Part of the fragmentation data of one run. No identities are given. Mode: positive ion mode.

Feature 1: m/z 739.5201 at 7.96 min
86.102[22]
99.087[3]
115.080[3]
116.077[8]
117.096[14]
120.086[16]
157.128[4]
175.138[9]
186.126[4]
233.172[10]
261.163[5]
262.172[3]
263.143[23]
264.147[4]
346.276[5]
364.285[7]
459.361[25]
460.367[7]
737.486[100]
737.990[81]

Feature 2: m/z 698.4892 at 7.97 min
87.052[18]
99.086[23]
103.044[21]
108.091[9]
117.096[100]
131.076[6]
133.092[7]
137.111[10]
157.109[21]
157.128[17]
175.136[52]
176.140[6]
177.119[9]
186.130[12]
215.145[8]
233.178[35]
235.122[6]
255.159[7]
291.220[14]
313.200[8]
331.208[7]
333.157[10]
371.255[6]
389.253[16]
391.197[11]
447.293[8]
449.242[8]
507.280[15]
565.324[14]
623.361[8]
664.948[7]
671.452[11]
681.404[18]
682.407[9]

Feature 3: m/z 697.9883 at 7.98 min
87.050[18]
99.086[22]
101.103[10]
103.044[20]
103.081[7]
108.092[11]
115.081[14]
117.096[100]
118.100[9]
131.076[19]
133.091[11]
157.125[25]
158.080[15]
175.137[60]
176.143[10]
186.130[8]
187.103[9]
233.179[35]
235.123[10]
255.160[10]
291.219[7]
313.204[11]
331.210[7]
333.155[10]
389.252[12]
391.195[9]
447.294[14]
449.237[9]
507.277[9]
565.313[16]
623.362[17]
624.370[8]
671.447[15]
681.413[23]
682.411[8]
694.463[20]

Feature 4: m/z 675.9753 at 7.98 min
59.057[10]
79.070[14]
81.038[11]
87.049[29]
99.086[22]
103.046[35]
108.091[12]
115.081[14]
117.096[100]
131.074[21]
137.112[17]
157.108[18]
157.128[28]
166.133[9]
175.137[67]
186.130[19]
233.179[47]
255.161[9]
291.219[10]
313.202[20]
347.169[12]
367.268[9]
389.254[12]
405.211[19]
406.213[9]
429.285[13]
447.285[13]
463.247[17]
521.296[14]
579.338[14]
637.382[12]
649.428[8]
672.448[21]
673.464[8]

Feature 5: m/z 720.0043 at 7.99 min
59.058[11]
87.050[31]
99.086[27]
101.100[15]
103.044[18]
108.091[22]
115.081[28]
117.096[99]
137.113[15]
157.109[28]
157.128[24]
175.137[71]
180.092[13]
186.128[15]
233.179[28]
234.182[12]
291.223[9]
306.285[11]
308.298[14]
313.201[20]
319.139[10]
331.217[12]
377.176[12]
435.230[17]
447.291[11]
493.266[12]
550.089[10]
551.305[12]
609.346[20]
667.389[24]
693.971[12]
715.983[22]
716.476[100]
716.977[69]
717.468[19]
717.965[11]

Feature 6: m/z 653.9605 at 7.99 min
59.056[8]
87.050[12]
99.085[16]
103.045[23]
108.090[26]
115.080[15]
117.096[100]
118.099[9]
131.076[23]
137.115[11]
157.103[9]
157.127[43]
175.137[63]
186.129[11]
233.179[44]
255.160[15]
331.211[10]
349.261[13]
361.186[8]
389.252[15]
447.295[10]
477.267[12]
535.314[19]
593.356[21]
627.433[10]
627.919[10]
650.438[9]
651.405[18]
652.396[8]

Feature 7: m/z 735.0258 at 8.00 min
86.103[19]
87.050[34]
89.063[14]
99.085[34]
108.091[22]
115.080[29]
117.095[83]
118.102[13]
120.086[14]
131.076[40]
133.090[26]
137.110[17]
157.108[25]
157.125[34]
175.137[100]
177.118[23]
186.130[50]
233.176[48]
291.219[18]
327.206[15]
331.210[18]
349.185[19]
389.256[29]
407.229[19]
429.283[12]
447.296[19]
459.361[27]
465.267[14]
523.316[19]
537.292[15]
581.346[18]
582.351[14]
639.389[23]
697.431[29]
700.950[13]
733.458[44]

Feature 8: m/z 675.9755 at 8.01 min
81.036[8]
87.049[22]
89.066[9]
99.085[28]
103.044[29]
108.091[20]
115.082[19]
117.096[100]
118.098[11]
133.090[15]
137.113[9]
157.108[16]
157.126[22]
163.101[8]
175.136[50]
176.140[7]
177.120[10]
186.127[16]
191.094[9]
233.178[23]
255.160[11]
291.218[9]
313.203[16]
347.170[8]
371.245[7]
389.256[11]
405.213[24]
447.297[8]
463.252[11]
505.332[12]
521.289[17]
579.341[21]
637.384[18]
649.436[11]
649.935[7]
672.450[22]

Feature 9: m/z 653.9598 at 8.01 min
81.039[9]
87.050[15]
99.085[17]
103.044[31]
108.091[25]
115.080[16]
117.096[100]
118.097[7]
137.112[9]
147.070[12]
157.124[24]
175.138[62]
177.119[7]
186.129[9]
205.110[12]
215.151[9]
233.178[41]
255.158[12]
291.217[11]
303.144[9]
313.201[13]
331.213[14]
361.187[26]
389.252[16]
419.224[13]
477.268[14]
487.328[8]
535.309[21]
593.352[22]
627.424[16]
627.922[8]
650.450[7]
650.935[13]
651.339[7]
651.394[21]
652.395[10]

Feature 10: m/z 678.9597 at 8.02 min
81.074[10]
87.050[26]
89.063[12]
99.086[25]
103.043[37]
108.091[14]
115.079[25]
117.097[100]
131.076[17]
133.092[16]
157.108[46]
157.127[28]
175.137[77]
186.126[23]
191.092[9]
233.179[38]
255.160[15]
291.218[11]
313.197[21]
331.211[17]
347.171[30]
371.247[17]
389.251[26]
405.210[31]
429.285[11]
447.296[19]
463.256[24]
521.298[33]
579.338[27]
637.382[39]
638.377[9]
649.430[23]
649.941[10]
650.438[15]

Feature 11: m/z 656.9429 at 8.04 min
81.038[10]
87.050[18]
99.084[21]
103.043[39]
108.091[29]
115.080[20]
117.095[100]
147.069[16]
157.110[17]
157.124[18]
172.094[11]
175.137[81]
176.143[13]
186.129[15]
205.109[23]
233.178[34]
255.158[17]
291.223[13]
313.201[26]
343.171[11]
361.185[28]
371.240[14]
389.252[33]
419.223[29]
429.287[11]
447.294[25]
477.265[36]
478.277[12]
535.309[40]
536.314[16]
593.350[33]
627.419[15]
627.925[11]
651.394[41]
652.390[11]
653.391[11]

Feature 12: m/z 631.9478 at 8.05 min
87.050[28]
99.086[18]
101.099[10]
103.044[47]
108.091[23]
115.079[30]
117.096[100]
131.075[10]
133.089[15]
157.108[19]
157.126[36]
161.083[27]
175.137[87]
176.140[20]
186.129[31]
215.150[14]
233.176[42]
255.159[10]
313.198[11]
317.159[10]
331.209[9]
375.201[30]
376.205[10]
415.255[11]
429.289[9]
433.243[39]
448.295[9]
487.322[9]
491.281[36]
492.289[10]
545.369[9]
549.320[18]
605.408[31]
605.909[11]
607.369[23]
608.375[9]

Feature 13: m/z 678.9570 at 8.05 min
81.035[20]
87.050[38]
99.085[34]
103.043[34]
115.080[27]
117.096[100]
131.075[46]
157.107[32]
163.100[22]
175.137[92]
186.127[28]
191.098[17]
191.131[14]
215.150[16]
233.180[40]
255.159[22]
271.120[16]
291.223[21]
313.198[35]
331.212[20]
347.156[15]
371.241[21]
389.250[47]
405.215[22]
447.294[30]
463.255[33]
464.252[17]
521.290[32]
579.333[35]
637.383[30]
649.441[18]
677.419[41]

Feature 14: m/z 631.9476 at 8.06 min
59.056[15]
81.036[9]
87.049[22]
99.085[31]
103.044[39]
108.091[32]
115.080[26]
117.096[100]
118.100[10]
133.090[9]
157.107[24]
157.127[30]
161.085[19]
175.138[70]
176.140[10]
186.126[16]
233.176[25]
255.155[12]
291.218[13]
313.203[19]
317.164[30]
331.213[21]
375.196[26]
389.254[24]
390.257[10]
433.245[39]
447.298[23]
491.287[36]
505.347[11]
549.328[35]
550.328[9]
605.411[29]
605.907[11]
607.372[28]
608.366[13]
628.430[11]

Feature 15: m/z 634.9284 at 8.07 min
87.050[30]
99.087[21]
103.044[44]
108.091[29]
115.082[29]
117.095[100]
137.110[17]
157.126[55]
161.086[23]
175.137[78]
176.139[15]
179.103[13]
186.126[21]
233.177[55]
255.161[19]
313.200[27]
317.163[19]
331.212[26]
371.248[16]
375.201[31]
376.206[13]
389.252[51]
429.284[14]
433.245[46]
447.292[19]
491.284[57]
492.287[18]
505.338[23]
545.366[14]
549.327[24]
605.405[47]
605.913[32]
606.409[13]
607.365[43]
608.362[15]
632.442[13]

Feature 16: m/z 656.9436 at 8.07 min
59.054[15]
81.037[20]
87.049[36]
99.084[23]
103.043[54]
108.091[16]
117.096[100]
131.074[33]
137.112[15]
147.070[19]
157.106[29]
157.124[23]
175.137[81]
176.141[18]
186.129[16]
205.112[14]
233.179[39]
313.205[21]
331.217[23]
361.189[26]
362.190[14]
371.246[18]
389.261[27]
419.227[29]
420.230[16]
447.293[32]
477.269[53]
535.310[50]
536.319[17]
593.350[46]
594.357[16]
621.407[13]
623.408[16]
627.418[30]
651.395[44]
652.395[15]

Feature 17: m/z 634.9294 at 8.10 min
99.085[45]
101.103[18]
103.044[87]
115.082[23]
117.095[100]
137.108[18]
157.111[23]
175.135[100]
176.136[17]
186.126[29]
233.177[29]
313.199[26]
317.158[20]
331.214[17]
375.203[39]
389.255[50]
433.246[34]
447.295[35]
463.297[19]
491.289[40]
549.330[45]
605.411[20]
607.359[35]
608.381[18]
631.431[16]

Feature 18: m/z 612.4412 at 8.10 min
87.049[37]
99.086[38]
108.092[39]
117.059[20]
117.096[100]
131.075[30]
147.122[18]
157.129[43]
175.138[83]
176.143[20]
233.181[33]
279.236[38]
297.245[26]
389.220[42]
505.305[21]
563.340[20]
583.406[36]
583.890[19]
609.352[26]
610.342[31]

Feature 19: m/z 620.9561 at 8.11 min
99.086[17]
103.044[34]
117.094[45]
148.013[20]
157.121[16]
161.084[18]
175.137[30]
233.179[18]
375.203[23]
393.971[20]
433.246[30]
455.979[19]
475.995[35]
477.992[56]
491.278[34]
540.006[100]
549.328[33]
558.025[51]
562.365[27]
607.372[25]
619.380[65]

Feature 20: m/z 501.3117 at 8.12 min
498.359[28]
499.273[38]
499.342[88]
499.377[100]

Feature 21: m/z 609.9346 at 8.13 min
87.050[22]
99.085[30]
115.078[20]
117.060[53]
117.095[100]
131.075[26]
149.101[16]
157.124[23]
175.138[37]
186.127[28]
233.176[54]
313.199[18]
389.219[57]
389.251[24]
447.257[34]
447.297[28]
487.325[13]
505.308[34]
545.378[14]
563.391[14]
583.394[79]
583.895[30]
606.427[27]
606.718[21]

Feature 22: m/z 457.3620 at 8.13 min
137.137[4]
149.136[4]
162.028[17]
165.096[100]
166.101[9]
203.110[6]
205.124[5]

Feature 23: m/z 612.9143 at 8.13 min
81.038[43]
87.050[29]
99.089[22]
115.081[25]
117.060[58]
117.096[88]
118.096[23]
157.108[31]
157.127[60]
175.138[90]
184.076[25]
233.178[51]
255.160[25]
273.133[20]
279.236[52]
313.202[58]
331.212[33]
389.219[72]
389.253[100]
447.259[80]
505.307[55]
506.294[20]
563.345[52]
583.395[98]
583.898[51]
584.402[21]
610.363[28]
611.344[20]

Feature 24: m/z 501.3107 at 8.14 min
499.342[100]

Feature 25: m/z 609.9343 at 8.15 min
81.037[11]
81.078[12]
108.090[21]
115.080[17]
117.060[59]
117.096[100]
118.098[11]
131.076[12]
157.125[20]
175.101[18]
175.137[49]
186.130[19]
233.178[24]
277.219[13]
279.239[12]
313.206[23]
331.180[18]
331.211[21]
389.215[15]
389.257[23]
447.255[18]
447.295[19]
448.265[12]
505.303[32]
563.338[27]
583.405[18]
583.897[26]
606.411[14]
608.408[21]

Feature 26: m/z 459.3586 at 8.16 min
107.090[4]
135.122[3]
137.099[5]
149.099[10]
149.137[4]
162.028[4]
163.116[8]
163.150[3]
165.096[100]
166.100[11]
175.118[5]
177.096[12]
191.111[9]
203.110[5]
205.126[20]
219.138[5]
231.143[4]
413.345[5]
441.338[4]
444.357[3]
457.352[13]

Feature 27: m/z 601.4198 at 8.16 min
87.051[6]
99.087[7]
115.080[10]
117.059[25]
117.095[30]
140.073[48]
147.121[5]
157.126[13]
175.138[20]
181.127[7]
233.178[9]
313.165[5]
313.213[5]
319.193[12]
325.215[33]
337.209[100]
338.208[16]
355.217[15]
389.215[10]
390.222[6]
447.260[17]
505.303[16]
563.339[13]
598.392[6]
598.430[6]
599.427[36]

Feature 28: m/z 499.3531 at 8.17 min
276.171[14]
481.329[50]
482.333[25]
483.343[13]
497.330[67]
497.359[100]

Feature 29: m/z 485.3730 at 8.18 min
139.075[4]
321.279[97]
322.284[17]
399.329[4]
457.336[3]
482.265[9]
482.371[17]
483.261[8]
483.382[100]

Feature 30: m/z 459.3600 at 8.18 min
95.090[5]
109.107[5]
123.121[8]
135.087[4]
135.120[3]
137.102[4]
147.123[3]
149.100[10]
163.116[5]
165.096[100]
166.099[13]
175.116[5]
177.095[9]
187.116[4]
191.112[9]
205.126[17]
217.127[3]
219.143[6]
231.141[4]
413.344[4]
441.338[4]
457.358[11]

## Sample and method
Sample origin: Mus musculus
Acquired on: impact
Study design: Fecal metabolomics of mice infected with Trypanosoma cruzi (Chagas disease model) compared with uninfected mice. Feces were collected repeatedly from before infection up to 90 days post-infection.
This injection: treatment: Trypanosoma cruzi infection (CL+Luc); latitude and longitude as deposited: 32.84 N, 117.26 W; method: LC-MS C18 positive ESI, maXis Impact; time: day 3 post-infection; infection phase: post; health: Chagas disease (infected); material: feces; extract: 50% methanol
Keywords: Chagas, fecal, Trypanosoma cruzi
